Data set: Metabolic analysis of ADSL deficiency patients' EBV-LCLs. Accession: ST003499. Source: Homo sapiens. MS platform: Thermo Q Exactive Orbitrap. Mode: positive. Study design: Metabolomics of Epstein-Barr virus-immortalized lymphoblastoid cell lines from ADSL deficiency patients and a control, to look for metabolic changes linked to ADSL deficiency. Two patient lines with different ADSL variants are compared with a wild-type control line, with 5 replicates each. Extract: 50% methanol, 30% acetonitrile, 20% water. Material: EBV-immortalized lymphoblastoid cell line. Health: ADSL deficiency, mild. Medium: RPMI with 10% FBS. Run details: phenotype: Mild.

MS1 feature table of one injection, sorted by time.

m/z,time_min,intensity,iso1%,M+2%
172.120,8.34,1.6e5,-,-
406.203,8.34,1.2e5,-,-
140.071,8.34,7.8e4,-,-
153.091,8.34,7.6e4,-,-
167.095,8.34,7.3e4,-,-
112.076,8.36,1.4e5,-,-
212.109,8.36,1.0e5,-,-
288.225,8.38,1.8e5,-,-
232.118,8.38,1.1e5,-,-
169.134,8.38,8.7e4,-,-
138.091,8.38,8.3e4,-,-
214.117,8.38,8.2e4,-,-
132.066,8.40,2.5e5,-,-
139.050,8.40,1.8e5,-,-
342.202,8.40,1.0e5,-,-
126.055,8.43,5.3e5,-,-
256.166,8.43,2.4e5,-,-
383.217,8.43,1.6e5,-,-
191.128,8.43,1.1e5,-,-
101.074,8.43,1.0e5,-,-
360.047,8.43,9.1e4,-,-
118.091,8.43,8.4e4,-,-
238.144,8.43,8.4e4,-,-
172.170,8.43,8.1e4,-,-
124.092,8.43,7.9e4,-,-
117.091,8.43,7.5e4,-,-
172.097,8.45,2.3e5,-,-
140.070,8.45,9.4e4,-,-
126.091,8.45,9.2e4,-,-
212.112,8.45,7.6e4,-,-
168.946,8.47,3.8e5,-,-
200.201,8.47,8.9e4,-,-
237.196,8.47,7.3e4,-,-
202.922,8.49,9.4e4,-,-
218.110,8.53,8.7e4,-,-
101.068,8.53,7.4e4,-,-
220.182,8.55,1.1e5,-,-
212.077,8.55,8.4e4,-,-
133.061,8.55,7.6e4,-,-
225.149,8.55,7.4e4,-,-
274.910,8.57,1.7e5,-,-
318.900,8.57,1.1e5,-,-
344.091,8.57,8.4e4,-,-
159.077,8.59,1.8e5,-,-
212.033,8.59,1.1e5,-,-
537.166,8.59,9.0e4,-,-
180.087,8.62,2.4e5,-,-
206.114,8.62,2.3e5,-,-
210.113,8.62,9.6e4,-,-
162.076,8.62,8.0e4,-,-
186.222,8.62,7.9e4,-,-
117.066,8.64,1.6e5,-,-
185.056,8.66,1.4e5,-,-
168.065,8.66,1.1e5,-,-
140.071,8.66,9.7e4,-,-
296.918,8.68,1.2e5,-,-
239.089,8.68,1.1e5,-,-
173.081,8.68,9.7e4,-,-
245.063,8.68,9.7e4,-,-
166.975,8.68,7.8e4,-,-
244.079,8.68,7.8e4,-,-
296.150,8.70,7.7e4,-,-
284.134,8.70,7.6e4,-,-
234.918,8.72,3.5e5,-,-
90.055,8.72,2.7e5,-,-
139.050,8.72,1.6e5,-,-
233.915,8.74,4.8e5,-,-
240.108,8.74,2.0e5,-,-
250.988,8.74,1.3e5,-,-
200.128,8.74,1.1e5,-,-
228.084,8.74,1.0e5,-,-
362.023,8.74,9.0e4,-,-
611.184,8.74,7.4e4,-,-
263.074,8.76,2.0e5,-,-
256.059,8.76,1.6e5,-,-
229.141,8.76,8.2e4,-,-
243.134,8.76,7.7e4,-,-
171.107,8.79,1.0e5,-,-
242.139,8.79,7.5e4,-,-
226.069,8.81,1.4e5,-,-
187.999,8.81,1.1e5,-,-
164.930,8.83,1.2e5,-,-
256.154,8.85,7.2e4,-,-
86.060,8.87,5.7e5,-,-
197.117,8.87,1.0e5,-,-
158.147,8.87,9.4e4,-,-
188.958,8.87,7.4e4,-,-
89.060,8.87,7.3e4,-,-
186.124,8.89,1.5e5,-,-
174.076,8.89,8.3e4,-,-
194.129,8.89,7.4e4,-,-
228.123,8.91,1.7e5,-,-
262.129,8.91,1.7e5,-,-
204.022,8.91,1.1e5,-,-
184.097,8.91,9.4e4,-,-
153.066,8.91,8.1e4,-,-
210.113,8.91,8.0e4,-,-
171.149,8.93,6.9e5,-,-
240.142,8.93,3.6e5,-,-
391.284,8.93,1.9e5,-,-
332.999,8.93,1.8e5,-,-
139.050,8.93,1.5e5,-,-
164.136,8.93,8.2e4,-,-
164.029,8.95,3.0e5,-,-
134.081,8.95,2.1e5,-,-
168.077,8.95,1.6e5,-,-
172.110,8.95,1.3e5,-,-
269.994,8.95,1.3e5,-,-
158.161,8.95,9.6e4,-,-
269.111,8.95,8.8e4,-,-
241.155,8.98,6.7e5,-,-
146.081,8.98,2.7e5,-,-
154.086,8.98,1.3e5,-,-
375.117,8.98,1.2e5,-,-
212.109,8.98,1.2e5,-,-
386.132,8.98,1.2e5,-,-
239.148,9.00,2.6e5,-,-
158.148,9.00,1.1e5,-,-
105.954,9.00,1.1e5,-,-
103.058,9.00,9.5e4,-,-
217.070,9.00,9.4e4,-,-
179.107,9.00,7.6e4,-,-
311.026,9.02,1.7e5,-,-
226.144,9.02,7.2e4,-,-
385.129,9.04,6.5e5,-,-
212.063,9.04,2.0e5,-,-
212.124,9.04,1.3e5,-,-
275.950,9.04,1.1e5,-,-
131.118,9.04,9.9e4,-,-
596.216,9.04,8.5e4,-,-
155.107,9.04,7.8e4,-,-
212.119,9.04,7.6e4,-,-
74.060,9.06,4.0e5,-,-
186.076,9.06,2.0e5,-,-
274.092,9.06,1.4e5,-,-
111.044,9.06,1.2e5,-,-
298.097,9.06,1.1e5,-,-
212.008,9.06,1.1e5,-,-
236.081,9.06,9.9e4,-,-
252.048,9.06,8.4e4,-,-
84.044,9.06,8.1e4,-,-
540.447,9.06,7.5e4,-,-
316.982,9.08,2.9e5,-,-
211.012,9.08,2.3e5,-,-
150.132,9.08,2.1e5,-,-
380.112,9.08,1.8e5,-,-
258.110,9.08,1.3e5,-,-
103.087,9.08,1.3e5,-,-
251.055,9.08,1.2e5,-,-
225.123,9.08,1.2e5,-,-
155.082,9.08,9.8e4,-,-
463.979,9.08,9.7e4,-,-
232.040,9.08,8.8e4,-,-
292.103,9.08,8.5e4,-,-
87.092,9.08,8.4e4,-,-
188.128,9.08,8.1e4,-,-
248.150,9.08,7.8e4,-,-
656.251,9.08,7.6e4,-,-
209.978,9.10,2.2e5,-,-
528.070,9.10,1.1e5,-,-
231.098,9.10,9.0e4,-,-
154.044,9.10,8.3e4,-,-
212.128,9.12,2.7e5,-,-
126.036,9.12,1.8e5,-,-
161.092,9.12,1.7e5,-,-
171.105,9.12,1.1e5,-,-
98.060,9.12,9.3e4,-,-
220.118,9.12,8.9e4,-,-
71.073,9.12,8.7e4,-,-
416.213,9.12,8.2e4,-,-
249.144,9.12,7.6e4,-,-
310.113,9.14,2.3e5,-,-
441.997,9.14,1.8e5,-,-
170.081,9.14,1.6e5,-,-
212.180,9.14,1.3e5,-,-
245.080,9.14,1.1e5,-,-
206.102,9.14,1.0e5,-,-
220.178,9.14,7.8e4,-,-
165.102,9.14,7.5e4,-,-
315.158,9.16,9.3e5,11,-
235.913,9.16,4.3e5,-,-
194.118,9.16,4.2e5,-,-
305.252,9.16,3.7e5,-,-
295.000,9.16,3.2e5,-,-
126.026,9.16,2.8e5,-,-
423.183,9.16,2.3e5,-,-
273.018,9.16,2.0e5,-,-
146.118,9.16,1.8e5,-,-
430.071,9.16,1.4e5,-,-
476.306,9.16,1.2e5,-,-
231.134,9.16,1.2e5,-,-
237.911,9.16,1.2e5,-,-
215.103,9.16,9.8e4,-,-
328.160,9.16,9.7e4,-,-
398.033,9.19,7.7e5,-,-
570.179,9.19,3.6e5,-,-
126.017,9.19,3.4e5,-,-
98.984,9.19,2.6e5,-,-
126.009,9.19,1.4e5,-,-
421.599,9.19,1.3e5,-,-
402.128,9.19,1.2e5,-,-
186.113,9.19,1.2e5,-,-
527.143,9.19,1.1e5,-,-
400.029,9.19,9.3e4,-,-
181.122,9.19,8.9e4,-,-
817.039,9.19,8.7e4,-,-
570.458,9.19,7.4e4,-,-
189.030,9.21,3.8e5,-,-
773.077,9.21,3.0e5,-,-
376.051,9.21,2.6e5,-,-
648.062,9.21,1.7e5,-,-
626.080,9.21,1.2e5,-,-
115.095,9.21,1.2e5,-,-
775.071,9.21,9.6e4,-,-
484.106,9.23,4.9e5,-,-
108.011,9.23,4.2e5,-,-
127.021,9.23,4.1e5,-,-
523.048,9.23,4.0e5,-,-
501.066,9.23,1.6e5,-,-
795.058,9.23,1.5e5,-,-
670.043,9.23,1.2e5,-,-
150.000,9.23,1.2e5,-,-
100.039,9.23,8.7e4,-,-
262.144,9.23,7.4e4,-,-
166.053,9.23,7.3e4,-,-
191.111,9.25,3.1e5,-,-
359.092,9.25,3.0e5,-,-
382.201,9.25,2.3e5,-,-
130.050,9.25,1.5e5,-,-
405.189,9.25,1.3e5,-,-
146.092,9.25,1.2e5,-,-
296.150,9.25,1.0e5,-,-
126.017,9.27,3.3e5,-,-
127.019,9.27,2.1e5,-,-
545.030,9.27,1.8e5,-,-
401.195,9.27,1.2e5,-,-
372.186,9.27,1.2e5,-,-
373.122,9.27,9.2e4,-,-
142.117,9.27,8.6e4,-,-
218.110,9.27,8.2e4,-,-
244.118,9.29,1.5e5,-,-
692.025,9.29,1.2e5,-,-
567.011,9.29,1.2e5,-,-
217.118,9.29,1.1e5,-,-
190.957,9.29,7.8e4,-,-
329.015,9.29,7.3e4,-,-
420.015,9.31,3.6e5,-,-
204.087,9.31,1.9e5,-,-
506.088,9.31,1.7e5,-,-
196.064,9.31,1.4e5,-,-
212.066,9.31,1.4e5,-,-
144.066,9.31,1.3e5,-,-
175.091,9.31,9.8e4,-,-
588.993,9.31,7.8e4,-,-
288.253,9.31,7.8e4,-,-
227.139,9.33,1.1e5,-,-
171.105,9.33,9.9e4,-,-
308.091,9.33,9.3e4,-,-
185.117,9.33,8.3e4,-,-
245.150,9.35,2.1e5,-,-
463.979,9.35,1.5e5,-,-
320.243,9.35,1.2e5,-,-
246.022,9.35,1.2e5,-,-
328.160,9.35,1.1e5,-,-
112.076,9.35,8.5e4,-,-
212.085,9.37,4.6e5,-,-
100.112,9.37,2.4e5,-,-
212.063,9.37,2.4e5,-,-
139.050,9.37,1.9e5,-,-
229.118,9.37,1.9e5,-,-
332.005,9.37,1.6e5,-,-
212.123,9.37,1.6e5,-,-
432.068,9.37,1.1e5,-,-
203.103,9.37,1.1e5,-,-
174.992,9.37,1.1e5,-,-
236.113,9.37,9.9e4,-,-
221.139,9.37,8.8e4,-,-
112.039,9.37,8.8e4,-,-
528.070,9.37,8.8e4,-,-
356.975,9.37,8.6e4,-,-
164.136,9.37,8.6e4,-,-
200.201,9.37,8.0e4,-,-
194.102,9.40,6.6e5,-,-
212.106,9.40,4.8e5,-,-
234.134,9.40,4.4e5,-,-
126.055,9.40,4.4e5,-,-
74.096,9.40,4.3e5,-,-
176.092,9.40,4.0e5,-,-
98.984,9.40,3.0e5,-,-
381.073,9.40,3.0e5,-,-
127.050,9.40,2.9e5,-,-
103.955,9.40,2.8e5,-,-
209.978,9.40,2.7e5,-,-
276.196,9.40,2.4e5,-,-
132.023,9.40,2.2e5,-,-
138.055,9.40,2.1e5,-,-
151.032,9.40,1.9e5,-,-
202.107,9.40,1.8e5,-,-
198.112,9.40,1.8e5,-,-
215.125,9.40,1.7e5,-,-
191.103,9.40,1.7e5,-,-
170.118,9.40,1.6e5,-,-
240.170,9.40,1.3e5,-,-
140.071,9.40,1.3e5,-,-
226.107,9.40,1.3e5,-,-
183.102,9.40,1.3e5,-,-
89.071,9.40,1.2e5,-,-
222.170,9.40,1.2e5,-,-
168.066,9.40,1.1e5,-,-
237.170,9.40,1.1e5,-,-
117.091,9.40,1.1e5,-,-
120.102,9.40,1.1e5,-,-
162.984,9.40,1.0e5,-,-
218.102,9.40,1.0e5,-,-
199.181,9.40,9.0e4,-,-
118.082,9.40,8.1e4,-,-
119.090,9.42,7.2e5,-,-
212.109,9.42,2.1e5,-,-
134.072,9.42,2.0e5,-,-
152.071,9.42,1.6e5,-,-
174.113,9.42,1.6e5,-,-
185.092,9.42,1.5e5,-,-
168.123,9.42,1.4e5,-,-
220.182,9.42,1.1e5,-,-
158.118,9.42,1.0e5,-,-
243.134,9.42,9.9e4,-,-
426.058,9.42,9.1e4,-,-
151.087,9.42,9.0e4,-,-
142.123,9.42,8.9e4,-,-
244.079,9.42,8.8e4,-,-
115.075,9.42,8.7e4,-,-
344.157,9.44,3.2e5,-,-
167.082,9.44,1.7e5,-,-
413.119,9.44,1.3e5,-,-
132.044,9.44,1.2e5,-,-
275.950,9.44,1.2e5,-,-
335.157,9.44,9.5e4,-,-
335.095,9.44,9.5e4,-,-
101.107,9.44,9.2e4,-,-
256.059,9.44,7.5e4,-,-
252.189,9.46,8.6e4,-,-
173.092,9.48,6.3e5,-,-
275.104,9.48,4.7e5,-,-
152.047,9.48,2.8e5,-,-
187.108,9.48,2.1e5,-,-
323.026,9.48,1.9e5,-,-
427.154,9.48,1.8e5,-,-
304.300,9.48,1.7e5,-,-
205.118,9.48,1.5e5,-,-
154.047,9.48,1.2e5,-,-
113.071,9.48,1.1e5,-,-
264.159,9.48,1.1e5,-,-
261.144,9.48,9.4e4,-,-
236.073,9.50,5.2e5,-,-
216.022,9.50,3.3e5,-,-
325.143,9.50,2.3e5,-,-
387.117,9.50,1.8e5,-,-
332.075,9.50,1.6e5,-,-
447.160,9.50,1.5e5,-,-
281.994,9.50,1.4e5,-,-
212.012,9.50,1.4e5,-,-
345.149,9.50,1.4e5,-,-
252.048,9.50,1.2e5,-,-
214.107,9.50,7.8e4,-,-
133.063,9.52,5.5e5,-,-
212.087,9.52,4.5e5,-,-
212.086,9.52,4.3e5,-,-
339.621,9.52,4.3e5,27,-
257.149,9.52,3.0e5,-,-
112.051,9.52,1.5e5,-,-
329.069,9.52,1.5e5,-,-
195.088,9.54,4.4e5,-,-
126.055,9.54,3.8e5,-,-
188.092,9.54,2.7e5,-,-
141.066,9.54,1.9e5,-,-
260.172,9.54,1.5e5,-,-
228.269,9.54,1.3e5,-,-
128.107,9.54,1.3e5,-,-
232.041,9.54,8.5e4,-,-
132.051,9.56,5.2e5,-,-
236.150,9.56,4.9e5,41,-
98.984,9.56,4.1e5,-,-
176.029,9.56,4.0e5,-,-
212.103,9.56,3.6e5,-,-
196.080,9.56,2.8e5,-,-
446.169,9.56,2.7e5,-,-
328.186,9.56,2.7e5,-,-
92.059,9.56,1.9e5,-,-
212.112,9.56,1.3e5,-,-
376.269,9.56,1.2e5,-,-
287.059,9.56,1.2e5,-,-
91.052,9.56,1.1e5,-,-
230.096,9.58,3.4e5,-,-
418.053,9.58,3.2e5,-,-
416.056,9.58,3.1e5,-,-
251.054,9.58,1.1e5,-,-
140.071,9.58,9.9e4,-,-
193.095,9.61,3.5e5,-,-
134.019,9.61,2.7e5,-,-
90.052,9.61,1.8e5,-,-
